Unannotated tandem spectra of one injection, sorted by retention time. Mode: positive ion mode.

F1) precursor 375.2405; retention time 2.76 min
strong (>30%): 373.1948 299.2018 241.1540 317.1805 213.1742 323.1263 357.2037 313.1993 132.9775 158.1018
medium (5-30%): 349.1993 175.0645 243.1760 275.1029 201.1222 331.1193 335.7009 221.1319 295.0152 272.2029 311.1146 343.1242

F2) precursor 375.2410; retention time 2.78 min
strong (>30%): 373.1955 357.2047
medium (5-30%): 219.1261 359.2183 145.1003 281.1935 299.2016 317.1975 204.9377 264.1384 315.1599 217.2698 171.1168 153.0883 300.2745 289.1526 145.0616 296.2093 303.1514 117.0665 197.0785 217.0411

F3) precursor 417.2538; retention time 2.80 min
strong (>30%): 143.0862 355.1849 375.2133 224.1537 245.0791 387.1792 415.2097 347.1837 359.2202 358.2110 304.2115 277.1500 170.1112 255.1423 267.1028 145.1053 220.1067 376.2244 200.1663 136.1166 308.0551 203.0339

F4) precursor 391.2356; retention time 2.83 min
strong (>30%): 389.1928
medium (5-30%): 373.1952 389.2525 371.1814 372.1868 389.1567 303.1538 197.0954 178.0948 299.1965 245.1164 171.1144 345.6947 374.2048 258.1578 313.1466 353.1677 357.1626 313.1698 132.0546 344.1564 197.1290

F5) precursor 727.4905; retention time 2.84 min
strong (>30%): 375.2134
medium (5-30%): 359.2202 376.2171 391.2075 377.2267 317.1689 377.1389 378.2278 329.1333 318.1752 389.1900
weak (<5%): 357.2040 373.1993 374.2060 390.1969 371.1694 392.2043 421.1866 266.0793 205.1687 423.2048 245.1133

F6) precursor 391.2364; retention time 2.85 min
strong (>30%): 389.1934 373.1952 389.1600
medium (5-30%): 389.2461 372.1873 357.1562 371.1884 288.1642 355.1870 231.1037 357.2070 283.2050 191.1077 356.1894 189.0885 323.1605 145.1029 375.2105 311.1685 353.1696 235.1483 286.1865

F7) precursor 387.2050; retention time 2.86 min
strong (>30%): 371.1823 373.2043 372.1891 329.1764 303.1614 307.1492 181.0868 317.1331 169.1051 311.1628 156.0953 206.1320 337.1447 233.1114 241.0494 366.2358 162.0977 354.1897 338.1669 385.1386 316.1508 248.0568

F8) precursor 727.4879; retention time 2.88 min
strong (>30%): 375.2137 376.2186
medium (5-30%): 359.2176 377.2266 377.1402 373.1988 391.2090 331.1462 317.1709 389.1941 417.2259 360.2208 378.2340 392.2092
weak (<5%): 329.1351 371.1801 437.1914 374.2038 289.1407 393.2213 387.2114 189.0858

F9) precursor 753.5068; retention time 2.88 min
strong (>30%): 359.2194 417.2230 375.2130
medium (5-30%): 405.1908 389.1939 418.2271 373.1896 391.2067 403.1687 419.1891 387.1752 390.1939 360.2187 361.1562 371.1816 374.1980 421.1954 361.2248 369.1683 357.1998 376.2170 415.2095

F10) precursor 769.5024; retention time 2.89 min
strong (>30%): 375.2139 377.2270 417.2238
medium (5-30%): 376.2170 421.1805 407.2033 373.1983 391.2103 431.2026 378.2275 389.1929 390.1964 355.1906 405.1861 408.2028 359.2195 419.2256 392.2116 435.2168 418.2243 387.1805 385.1676

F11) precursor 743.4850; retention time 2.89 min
strong (>30%): 375.2133 391.2100
medium (5-30%): 377.2268 376.2151 389.1927 407.2029 373.1989 392.2106 393.2231 359.2162 390.1970 405.1888 409.2164 377.1326 303.1534 361.2303
weak (<5%): 387.1769 329.1747 394.2266 408.2070 273.1136 374.1969

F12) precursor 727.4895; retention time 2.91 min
strong (>30%): 375.2132
medium (5-30%): 376.2165 359.2190 391.2084 377.1380 373.1985 317.1724 389.1910 360.2230
weak (<5%): 377.2234 357.1999 378.2293 371.1836 394.2267 417.2192 390.1966 393.2213 331.1530 374.2076 361.2254 289.1400 392.2118

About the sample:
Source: Cyanobacteria
MS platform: maXis
Preparation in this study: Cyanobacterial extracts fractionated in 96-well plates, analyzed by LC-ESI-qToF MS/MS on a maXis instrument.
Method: LC-ESI-qToF MS/MS, maXis
Title: Cyanobacteria
